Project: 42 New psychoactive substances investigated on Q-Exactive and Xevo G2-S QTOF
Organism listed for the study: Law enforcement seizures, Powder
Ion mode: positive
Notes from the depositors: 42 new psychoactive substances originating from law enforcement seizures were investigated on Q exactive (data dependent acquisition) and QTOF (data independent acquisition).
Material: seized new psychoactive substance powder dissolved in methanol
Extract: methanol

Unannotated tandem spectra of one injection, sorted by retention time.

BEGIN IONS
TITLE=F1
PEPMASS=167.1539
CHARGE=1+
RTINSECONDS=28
56.9656 28
84.9603 999
102.9707 168
120.9813 37
125.9859 29
142.9670 89
143.9966 39
167.1542 619
END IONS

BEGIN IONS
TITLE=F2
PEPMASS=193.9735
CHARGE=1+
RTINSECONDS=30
68.9837 42
82.0153 94
86.9943 129
89.0606 89
100.0259 195
101.0270 46
102.0225 103
105.0049 115
107.0023 47
110.0090 116
112.0077 41
113.9640 86
118.0354 70
128.0195 999
129.0222 237
130.0186 354
146.0298 173
147.0332 54
148.0294 58
153.0298 50
169.0421 84
171.0384 76
END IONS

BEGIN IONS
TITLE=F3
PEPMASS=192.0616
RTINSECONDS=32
68.9836 22
82.0144 51
86.9943 72
100.0249 151
101.0258 26
105.0037 70
110.0090 126
118.0353 49
128.0195 999
129.0223 161
130.0168 99
146.0298 206
147.0310 35
151.0374 42
166.9839 49
169.0423 46
END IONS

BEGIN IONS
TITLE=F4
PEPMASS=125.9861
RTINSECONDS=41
55.0553 28
58.0665 39
71.0140 39
79.0553 29
81.0714 283
83.0504 29
83.0616 46
84.0822 28
84.9603 999
101.0846 26
102.9719 219
106.0666 32
107.0871 26
109.0659 47
109.1024 40
120.9819 35
124.0404 56
124.0783 128
124.0872 975
END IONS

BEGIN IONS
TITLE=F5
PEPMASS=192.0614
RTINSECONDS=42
59.0500 29
68.9836 31
82.0144 57
86.9943 66
100.0248 148
105.0036 64
110.0090 138
111.0113 22
118.0352 41
127.9909 24
128.0193 999
129.0222 153
130.0184 109
146.0298 200
147.0308 34
151.0352 37
END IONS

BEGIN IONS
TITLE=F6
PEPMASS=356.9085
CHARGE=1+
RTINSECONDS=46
82.9767 31
90.9773 999
92.1192 51
110.9175 33
220.9346 252
288.9218 253
END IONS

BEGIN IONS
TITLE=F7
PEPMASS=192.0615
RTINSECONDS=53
59.0500 82
68.9836 32
82.0144 63
86.9942 52
100.0248 143
105.0036 64
110.0090 131
118.0352 39
128.0194 999
129.0221 169
130.0167 119
146.0298 238
147.0316 40
148.0291 25
151.0363 40
166.9835 33
END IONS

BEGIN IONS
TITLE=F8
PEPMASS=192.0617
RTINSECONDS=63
59.0500 96
68.9835 28
82.0152 50
86.9943 69
100.0248 160
101.0270 22
105.0036 74
110.0090 140
118.0365 42
128.0194 999
129.0221 167
130.0168 112
146.0298 227
147.0330 35
148.0291 25
151.0359 47
166.9816 44
169.0422 30
END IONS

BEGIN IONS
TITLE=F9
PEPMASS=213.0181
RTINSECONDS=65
84.9604 999
88.0763 287
88.9532 394
95.0505 61
95.0866 35
102.9720 149
105.9361 40
106.9645 53
113.0608 32
114.9728 32
125.9880 148
128.9511 227
129.9807 40
141.0015 98
143.9969 346
146.9633 119
147.9917 162
148.9781 27
149.9624 30
172.9797 33
195.1244 36
195.1408 46
END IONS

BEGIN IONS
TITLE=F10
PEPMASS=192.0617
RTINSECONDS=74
59.0500 93
68.9835 27
82.0144 48
86.9942 67
100.0248 145
101.0267 21
105.0037 87
110.0089 119
118.0350 45
128.0194 999
129.0221 161
130.0183 110
146.0298 227
147.0312 41
148.0291 27
149.0251 22
151.0367 35
166.9835 45
169.0422 25
END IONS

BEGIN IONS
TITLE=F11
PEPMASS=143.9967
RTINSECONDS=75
59.0612 28
62.9299 158
70.0140 20
79.0185 94
84.9604 126
88.0238 80
102.9707 25
103.9573 74
120.0238 53
121.9664 999
END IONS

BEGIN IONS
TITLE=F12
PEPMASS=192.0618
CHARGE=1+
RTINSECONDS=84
59.0500 98
68.9836 48
82.0145 75
86.9943 88
100.0248 190
101.0271 27
102.0234 24
105.0037 115
110.0104 129
118.0352 80
128.0194 999
129.0223 147
130.0185 122
146.0298 230
147.0332 39
151.0362 36
166.9836 45
169.0424 24
END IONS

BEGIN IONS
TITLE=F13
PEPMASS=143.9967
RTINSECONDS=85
59.0613 31
62.9299 148
79.0186 83
84.9604 152
88.0238 61
102.9707 36
103.9561 79
120.0242 61
121.9665 999
END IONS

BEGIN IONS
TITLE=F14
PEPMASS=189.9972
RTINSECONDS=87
59.0505 30
68.9837 25
82.0145 55
86.9943 65
88.9539 24
100.0249 137
105.0049 52
110.0105 115
118.0365 35
122.9633 32
124.9600 47
128.0194 999
146.0299 235
149.0253 63
151.0365 51
164.9831 148
166.9814 225
END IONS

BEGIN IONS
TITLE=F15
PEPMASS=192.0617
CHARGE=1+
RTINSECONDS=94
59.0500 94
68.9829 33
82.0144 70
86.9933 116
100.0248 192
101.0266 32
105.0037 112
110.0090 113
118.0353 64
128.0194 999
129.0205 151
130.0184 132
146.0298 234
147.0310 32
148.0292 26
151.0362 39
166.9817 42
169.0422 22
END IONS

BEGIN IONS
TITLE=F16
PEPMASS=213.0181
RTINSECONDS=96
71.0504 36
81.0708 43
83.0867 37
84.9603 999
88.0772 268
88.9531 589
89.0609 46
95.0501 37
95.0867 47
99.0453 36
102.9718 142
106.9646 67
121.1029 32
125.9881 159
129.9808 58
135.1180 48
141.0013 32
143.9968 413
147.9918 159
158.0291 39
162.0090 64
177.1286 45
END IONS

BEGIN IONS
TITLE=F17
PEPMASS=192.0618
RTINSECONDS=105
59.0501 92
68.9836 23
82.0145 39
86.9943 70
100.0248 134
101.0268 23
102.0234 23
105.0038 80
110.0104 119
118.0351 50
128.0195 999
129.0222 155
130.0185 128
146.0298 223
147.0333 39
148.0292 25
151.0366 46
166.9816 55
169.0428 21
END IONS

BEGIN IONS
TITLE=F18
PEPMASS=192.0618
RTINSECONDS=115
59.0500 80
68.9836 26
82.0145 53
86.9934 59
100.0248 148
105.0038 57
110.0103 126
118.0352 40
128.0194 999
129.0222 155
130.0185 125
146.0298 230
147.0310 30
148.0293 26
151.0361 42
166.9818 40
END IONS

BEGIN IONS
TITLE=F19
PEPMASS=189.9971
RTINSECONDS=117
59.0504 26
68.9837 24
82.0144 42
86.9943 55
100.0248 121
105.0048 48
110.0091 131
118.0366 34
122.9617 42
124.9614 38
128.0194 999
146.0299 234
149.0253 57
151.0362 54
164.9834 152
166.9814 230
END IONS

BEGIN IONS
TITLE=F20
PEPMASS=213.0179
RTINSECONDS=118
59.0465 23
74.9803 26
84.9603 999
88.0762 313
88.9532 604
95.0503 41
102.9719 154
106.9645 119
120.9824 38
121.1036 29
123.0472 27
125.9879 172
129.9810 115
135.0819 40
135.1177 42
141.0015 63
143.9971 348
147.9917 178
195.1238 28
END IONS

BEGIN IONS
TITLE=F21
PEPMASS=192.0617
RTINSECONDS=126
59.0500 95
68.9830 28
82.0153 44
86.9943 76
100.0249 158
101.0269 21
105.0039 79
110.0090 118
111.0112 20
118.0352 51
128.0194 999
129.0222 153
130.0184 117
146.0298 233
147.0311 39
148.0292 23
151.0357 34
166.9813 37
END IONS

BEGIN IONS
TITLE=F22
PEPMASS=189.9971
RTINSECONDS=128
59.0503 21
68.9836 22
82.0146 43
86.9943 57
100.0248 124
105.0037 56
110.0103 106
118.0366 34
122.9630 33
124.9597 46
128.0195 999
146.0298 203
149.0237 58
151.0358 58
164.9834 133
166.9815 202
END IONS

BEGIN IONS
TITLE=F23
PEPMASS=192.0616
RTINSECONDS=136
59.0500 82
68.9836 23
82.0144 52
86.9942 63
100.0248 139
101.0268 23
105.0036 66
110.0102 125
118.0365 38
128.0193 999
129.0221 150
130.0167 101
146.0298 233
147.0312 37
148.0292 24
151.0362 50
166.9814 39
END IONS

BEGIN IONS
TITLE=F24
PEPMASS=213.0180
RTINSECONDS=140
71.0870 25
84.9604 999
88.0763 360
88.9532 667
95.0502 34
99.0455 28
102.9718 181
106.9645 62
109.1024 28
125.9881 155
129.9800 41
135.1184 38
143.9968 381
147.9918 211
END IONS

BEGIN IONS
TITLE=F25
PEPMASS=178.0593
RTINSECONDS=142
59.0500 28
103.0544 35
105.0702 38
119.0732 36
120.0809 999
121.0843 91
160.1120 80
END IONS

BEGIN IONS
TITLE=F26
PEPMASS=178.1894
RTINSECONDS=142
59.0499 29
103.0546 32
105.0703 39
119.0732 41
120.0809 999
121.0843 97
160.1120 80
END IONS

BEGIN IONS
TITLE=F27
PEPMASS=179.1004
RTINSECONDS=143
59.0500 37
103.0546 55
105.0704 32
119.0733 35
120.0810 999
121.0844 117
160.1120 79
END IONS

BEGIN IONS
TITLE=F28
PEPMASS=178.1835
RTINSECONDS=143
59.0501 28
103.0548 37
105.0704 39
119.0734 33
120.0811 999
121.0845 103
160.1121 71
END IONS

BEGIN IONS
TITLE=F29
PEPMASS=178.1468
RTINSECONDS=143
59.0501 28
103.0546 47
105.0701 34
119.0732 37
120.0810 999
121.0845 94
160.1121 75
END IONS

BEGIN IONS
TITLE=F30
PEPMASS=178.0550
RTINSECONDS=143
59.0500 32
103.0546 42
105.0702 41
119.0732 36
120.0810 999
121.0844 79
160.1120 71
END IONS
